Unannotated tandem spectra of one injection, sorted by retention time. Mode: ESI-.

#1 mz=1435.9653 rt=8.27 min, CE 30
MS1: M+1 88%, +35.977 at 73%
279.233|1000
152.995|321
267.234|284
304.235|246
78.958|145
415.224|117
711.453|101
304.268|96
401.893|87
415.869|82
206.869|68

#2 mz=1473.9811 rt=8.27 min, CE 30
279.233|1000
152.995|363
78.958|295
305.249|210
415.226|136
695.466|114
721.484|89
433.236|53
1473.976|53

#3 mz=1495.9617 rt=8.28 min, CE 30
279.233|1000
152.995|228
305.248|187
415.224|129
78.958|108
853.439|71
254.943|64
1495.963|58

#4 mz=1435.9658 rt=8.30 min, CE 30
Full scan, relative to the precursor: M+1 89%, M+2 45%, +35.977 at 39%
279.233|1000
152.995|425
304.241|298
267.232|294
78.958|290
695.463|96
415.230|76
99.937|73
683.470|69
656.873|66
1017.220|64
1062.700|60
412.467|58
166.122|57
216.086|56
158.198|56
585.322|52

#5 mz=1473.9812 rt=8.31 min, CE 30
279.233|1000
152.995|389
78.958|281
415.225|180
305.249|179
695.467|83
721.477|83
1473.989|63
433.236|55
304.242|52
96.968|41

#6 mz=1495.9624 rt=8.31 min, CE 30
279.233|1000
152.995|238
304.262|198
305.249|91
1495.964|91
78.958|89
279.265|89
415.229|73
711.723|62
853.454|56
100.880|54
241.797|53
128.995|49

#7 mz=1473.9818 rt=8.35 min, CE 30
279.233|1000
152.995|446
78.958|296
304.237|153
305.247|142
415.226|127
281.249|105
1473.978|53
721.483|49

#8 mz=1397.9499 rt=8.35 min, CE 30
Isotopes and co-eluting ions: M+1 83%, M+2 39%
279.233|1000
253.218|905
152.995|800
78.958|543
281.247|425
389.209|200
304.231|195
712.842|105
1397.935|97
227.201|93
304.267|87
697.481|86
671.469|77
669.456|68
407.222|58
399.007|48
433.235|46
159.903|40

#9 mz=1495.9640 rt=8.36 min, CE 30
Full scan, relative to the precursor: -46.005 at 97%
279.233|1000
152.995|394
304.257|365
78.958|128
304.092|90
280.841|88
349.785|88
910.577|88
89.059|73
218.030|71

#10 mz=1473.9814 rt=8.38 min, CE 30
279.233|1000
152.995|439
78.958|334
281.249|177
415.224|158
303.234|88
304.239|85
697.480|84
719.461|72
433.237|71
1473.961|65
305.248|54

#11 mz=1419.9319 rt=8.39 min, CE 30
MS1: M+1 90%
279.232|1000
253.218|624
304.230|592
1419.940|545
711.499|532
304.266|518
152.995|396
654.229|358
281.248|335
702.439|311
649.812|307
526.030|282

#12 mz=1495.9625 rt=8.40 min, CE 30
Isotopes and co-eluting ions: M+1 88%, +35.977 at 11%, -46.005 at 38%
279.233|1000
304.253|451
152.996|313
281.250|151
415.226|137
303.233|104
1205.459|89
543.186|89
431.776|86
78.958|81
637.346|81
555.299|79
676.029|76
1238.642|75
92.959|64

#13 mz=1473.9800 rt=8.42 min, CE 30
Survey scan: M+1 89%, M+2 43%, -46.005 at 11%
279.233|1000
152.995|427
78.958|359
281.249|224
415.226|171
697.480|120
303.233|85
719.466|83
304.262|56

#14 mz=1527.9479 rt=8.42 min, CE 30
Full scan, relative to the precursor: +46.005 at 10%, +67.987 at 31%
304.231|1000
279.234|430
185.786|243
152.996|235
256.707|227
116.841|226
535.429|213
126.889|209

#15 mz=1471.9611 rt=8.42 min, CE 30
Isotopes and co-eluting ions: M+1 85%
279.233|1000
152.995|299
304.249|211
281.248|174
1471.949|152
415.225|82
254.944|53
78.958|44
820.645|43
330.307|42
390.454|41

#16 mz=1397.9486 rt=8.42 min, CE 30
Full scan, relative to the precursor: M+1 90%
279.232|1000
253.218|626
152.995|618
78.958|557
304.261|310
281.250|262
227.199|211
389.689|165
784.961|148
513.752|135
711.551|133
91.884|126
224.904|124
404.158|118

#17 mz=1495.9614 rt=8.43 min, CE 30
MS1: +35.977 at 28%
279.233|1000
304.259|602
152.995|234
712.950|176
281.249|151
1487.691|141
1400.982|127
199.976|117
182.936|113

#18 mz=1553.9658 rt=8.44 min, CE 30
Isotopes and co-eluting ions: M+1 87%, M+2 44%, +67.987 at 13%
304.263|1000
279.232|668
711.531|452
1083.318|356
281.251|349
212.571|337
1512.214|325
919.670|315
120.545|304
71.417|274
86.532|268

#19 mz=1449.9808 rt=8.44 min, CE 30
279.233|1000
152.995|360
78.958|271
281.249|202
415.226|140
697.483|76
695.467|74
1449.980|51
433.237|49

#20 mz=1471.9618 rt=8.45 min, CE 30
279.233|1000
281.249|240
152.995|225
1471.960|139
415.225|114
78.958|79
853.440|79
855.461|57
254.944|50

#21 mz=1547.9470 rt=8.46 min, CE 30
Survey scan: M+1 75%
304.262|1000
713.196|418
436.990|364
344.942|331
288.921|278
1472.827|253
132.811|224
79.337|213
110.890|201

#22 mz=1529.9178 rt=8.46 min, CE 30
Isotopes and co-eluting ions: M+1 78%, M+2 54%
304.249|1000
279.233|770
796.217|249
176.364|242
179.851|235
1008.624|228
134.997|223
528.225|222
152.670|183
80.753|181

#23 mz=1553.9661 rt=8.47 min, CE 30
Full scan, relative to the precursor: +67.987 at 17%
304.262|1000
279.234|954
711.557|430
234.530|322
76.232|319
98.916|309
1007.253|284
787.481|274
119.907|274
239.342|274
748.576|268
1339.526|263
89.165|249
117.092|244
452.080|244
216.729|234
80.444|225

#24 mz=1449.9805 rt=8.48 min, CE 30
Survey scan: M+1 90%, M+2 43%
279.233|1000
152.995|349
78.958|265
281.249|203
415.225|140
695.466|124
697.481|101
1449.980|74
433.237|60

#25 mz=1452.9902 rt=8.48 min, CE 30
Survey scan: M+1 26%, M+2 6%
279.233|1000
280.236|694
152.995|557
78.958|479
281.244|326
1452.992|130
416.228|123
282.252|121
415.226|121
698.483|107
697.478|98
699.490|75
417.234|75
696.470|72
433.235|61
96.968|56
153.998|56
154.999|45

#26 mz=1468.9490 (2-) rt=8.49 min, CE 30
279.233|1000
304.239|976
546.669|246
711.511|222
142.058|220
1201.530|219
162.734|210
113.392|209
153.552|205
633.129|205
106.639|201
103.466|191
156.218|189
89.689|185

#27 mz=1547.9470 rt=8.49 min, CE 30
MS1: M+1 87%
304.236|1000
436.995|430
270.910|336
71.950|259
344.944|253
402.786|252
713.300|248
220.978|248
422.441|241
438.828|231
77.659|230
326.937|228
88.947|208
307.509|200

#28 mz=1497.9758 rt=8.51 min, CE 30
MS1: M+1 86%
279.232|1000
152.995|234
304.230|223
304.269|173
307.264|155
711.497|134
1401.486|119
253.776|111
518.090|100
216.923|97
107.011|92

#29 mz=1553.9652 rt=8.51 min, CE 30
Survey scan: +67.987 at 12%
304.256|1000
279.234|828
165.201|241
152.996|209
146.452|206
125.452|195
71.879|157

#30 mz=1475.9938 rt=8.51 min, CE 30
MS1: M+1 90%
279.233|1000
152.995|522
280.237|493
78.958|433
307.266|196
304.235|173
308.268|91
415.230|72
304.268|66
403.140|57
142.812|55
345.900|53
203.887|53
344.127|52

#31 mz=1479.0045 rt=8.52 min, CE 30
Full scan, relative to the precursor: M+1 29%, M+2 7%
279.233|1000
280.237|667
304.244|534
152.995|479
78.958|439
711.459|128
1370.512|116
953.524|112
286.980|103
204.105|102
640.221|100
1078.426|98
162.095|98
168.050|92
522.370|90

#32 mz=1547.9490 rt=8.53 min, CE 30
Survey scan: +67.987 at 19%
304.245|1000
713.153|335
1487.693|194
959.390|186
418.977|173
121.833|167
526.653|166
72.771|158
76.258|141
127.113|135

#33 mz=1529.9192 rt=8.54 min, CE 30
279.232|1000
304.229|467
711.501|452
304.268|420
133.068|263
79.322|242
535.189|236
116.887|235
180.106|235
301.879|227
128.778|213

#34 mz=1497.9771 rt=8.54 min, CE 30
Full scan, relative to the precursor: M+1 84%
279.233|1000
304.257|308
280.237|273
152.995|271
307.265|153
712.359|141
305.251|106
684.237|90
304.224|87
943.158|81
78.958|80

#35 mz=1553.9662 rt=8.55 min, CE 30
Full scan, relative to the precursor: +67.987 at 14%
304.228|1000
279.234|819
304.270|644
426.698|404
273.899|398
133.391|384
345.646|341
197.465|329
86.549|286

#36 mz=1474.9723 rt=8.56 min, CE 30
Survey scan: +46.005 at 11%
279.234|1000
304.259|711
281.243|491
280.234|302
410.363|242

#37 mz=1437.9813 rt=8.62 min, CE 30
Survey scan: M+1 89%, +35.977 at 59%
279.232|1000
152.995|789
304.231|311
78.958|304
267.233|252
281.250|225
964.228|159
552.442|157
101.970|139

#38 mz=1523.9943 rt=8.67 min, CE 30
279.233|1000
304.237|436
152.994|316
287.069|101
346.754|101
225.466|95
333.280|95
468.957|93
510.417|93
305.248|91
181.823|90
83.278|86

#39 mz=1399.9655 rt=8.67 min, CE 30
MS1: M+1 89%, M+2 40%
253.217|1000
152.995|935
281.249|842
304.263|835
78.958|443
711.465|284
1053.959|265
616.165|225
227.200|200
610.685|200

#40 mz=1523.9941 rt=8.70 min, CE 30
279.234|1000
304.254|438
152.995|168
333.280|98
712.146|97
304.219|91
78.958|83
219.650|82
335.518|80
495.557|77
129.136|74
279.592|73
163.947|69

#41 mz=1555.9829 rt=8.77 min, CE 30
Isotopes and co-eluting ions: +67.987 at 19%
304.255|1000
281.248|425
711.536|344
1473.942|269
105.374|255
362.132|232
1143.649|225
932.194|218
96.940|199

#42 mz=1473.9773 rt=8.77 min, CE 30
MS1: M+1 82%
279.233|1000
281.249|554
152.995|299
855.456|159
1473.989|143
78.958|136
415.226|121
254.943|84
304.232|59

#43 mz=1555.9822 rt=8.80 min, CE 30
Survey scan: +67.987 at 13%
304.267|1000
304.224|717
279.233|496
281.250|462
1473.989|262
418.931|262
85.582|245
224.190|244
466.741|236

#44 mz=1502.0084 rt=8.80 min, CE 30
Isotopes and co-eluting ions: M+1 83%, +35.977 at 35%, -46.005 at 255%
279.233|1000
304.263|859
78.958|393
711.493|386
210.595|291
159.765|284
298.185|275
388.975|274
369.424|267
80.223|240
89.342|234
124.013|232
86.612|229
212.812|226

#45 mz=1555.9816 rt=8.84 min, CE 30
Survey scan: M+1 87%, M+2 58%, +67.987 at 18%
304.245|1000
279.233|247
711.531|232
1295.334|205
614.853|184
152.995|182
281.248|180
735.816|169
589.539|168
197.972|164
83.529|158
798.249|158
71.152|145

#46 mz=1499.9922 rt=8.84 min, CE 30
279.233|1000
281.248|422
304.248|337
152.994|331
307.264|265
78.958|141
415.224|87
419.201|83
215.867|83
209.792|81
1202.615|81
237.995|75
514.441|75
296.282|74
397.251|73
84.973|67

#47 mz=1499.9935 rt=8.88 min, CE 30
279.234|1000
281.250|324
152.995|267
304.237|223
307.264|124
1499.986|99
78.958|92
305.250|76
415.229|66
889.529|66
883.500|64
514.857|63
712.948|62
254.943|59
1103.308|57
238.265|57
403.031|54
852.362|52

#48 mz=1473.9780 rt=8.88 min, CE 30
279.233|1000
281.248|619
152.995|301
1473.965|161
304.264|129
855.450|85
415.227|76
78.958|68
304.226|53
731.269|46
590.410|46
451.057|42

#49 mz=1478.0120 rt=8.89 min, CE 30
279.233|1000
152.995|492
78.958|356
281.249|347
307.266|182
415.227|147
697.484|102
723.494|82
304.252|82
1477.993|80
309.279|79
305.248|76
433.237|63

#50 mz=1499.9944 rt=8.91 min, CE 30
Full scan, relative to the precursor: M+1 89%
279.233|1000
281.250|392
304.230|305
152.995|134
307.262|120
229.225|114
1443.443|108
630.764|96
563.252|94
78.958|86

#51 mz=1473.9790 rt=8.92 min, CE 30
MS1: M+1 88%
279.233|1000
281.249|645
304.260|492
152.995|453
712.701|206
825.190|126
477.786|125
1474.001|115
1433.409|112
630.759|99

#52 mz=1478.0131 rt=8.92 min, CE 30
279.233|1000
152.995|527
78.958|421
281.249|415
415.227|170
304.246|167
307.264|154
305.249|154
723.499|119
309.282|62
1478.022|58
96.969|49
697.478|47
433.235|41

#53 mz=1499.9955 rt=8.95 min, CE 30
279.232|1000
304.246|578
281.249|488
152.995|196
305.250|137
772.060|127
78.958|124
960.218|117
250.759|105
85.878|99

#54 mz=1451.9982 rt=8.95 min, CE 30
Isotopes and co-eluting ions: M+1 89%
279.233|1000
281.248|633
152.995|545
78.958|505
304.233|340
415.227|125
697.481|121
712.467|110
181.028|64

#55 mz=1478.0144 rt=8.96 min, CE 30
279.233|1000
152.995|541
281.250|536
78.958|484
304.253|232
307.266|157
415.226|157
305.248|85
304.218|58
687.431|55
476.337|52
1459.218|49

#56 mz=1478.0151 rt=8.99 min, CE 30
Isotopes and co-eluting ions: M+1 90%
281.249|1000
279.233|920
304.263|869
152.995|851
712.493|369
551.258|277
793.835|254
1154.722|251
251.212|224
396.830|221
304.081|212

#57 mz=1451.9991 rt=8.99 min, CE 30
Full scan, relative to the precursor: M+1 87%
279.232|1000
281.249|849
152.995|718
78.958|298
304.227|231
304.264|230
711.480|207
415.229|206
185.929|148
698.009|146
1214.436|144
697.469|139
442.212|129
574.069|128
215.898|123
199.885|108

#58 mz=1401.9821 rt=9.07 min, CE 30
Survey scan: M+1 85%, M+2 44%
255.233|1000
152.994|601
281.248|558
304.234|476
78.958|232
279.233|198
253.217|161
959.079|136
1295.518|126
795.872|113

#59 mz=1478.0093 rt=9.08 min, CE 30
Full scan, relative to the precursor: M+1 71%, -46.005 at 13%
279.233|1000
152.995|865
281.248|835
304.239|756
78.958|624
282.254|196
283.261|167
697.469|156
1315.802|146
445.010|142

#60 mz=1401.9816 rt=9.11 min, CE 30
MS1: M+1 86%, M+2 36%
255.233|1000
152.994|590
281.249|355
78.958|348
279.233|342
304.263|310
304.223|302
611.159|204
321.709|186
180.858|171
242.275|154

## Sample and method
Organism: Homo sapiens
Instrument: Thermo Q Exactive HF hybrid Orbitrap
Preparation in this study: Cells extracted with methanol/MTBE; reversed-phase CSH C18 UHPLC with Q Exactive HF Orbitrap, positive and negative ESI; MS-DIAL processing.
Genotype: HADHA mutant
Time: 6 days
Mass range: highmz
Treatment: fatty acid supplementation
Material: iPSC-derived cardiomyocytes
Method: reversed phase C18, negative mode
Data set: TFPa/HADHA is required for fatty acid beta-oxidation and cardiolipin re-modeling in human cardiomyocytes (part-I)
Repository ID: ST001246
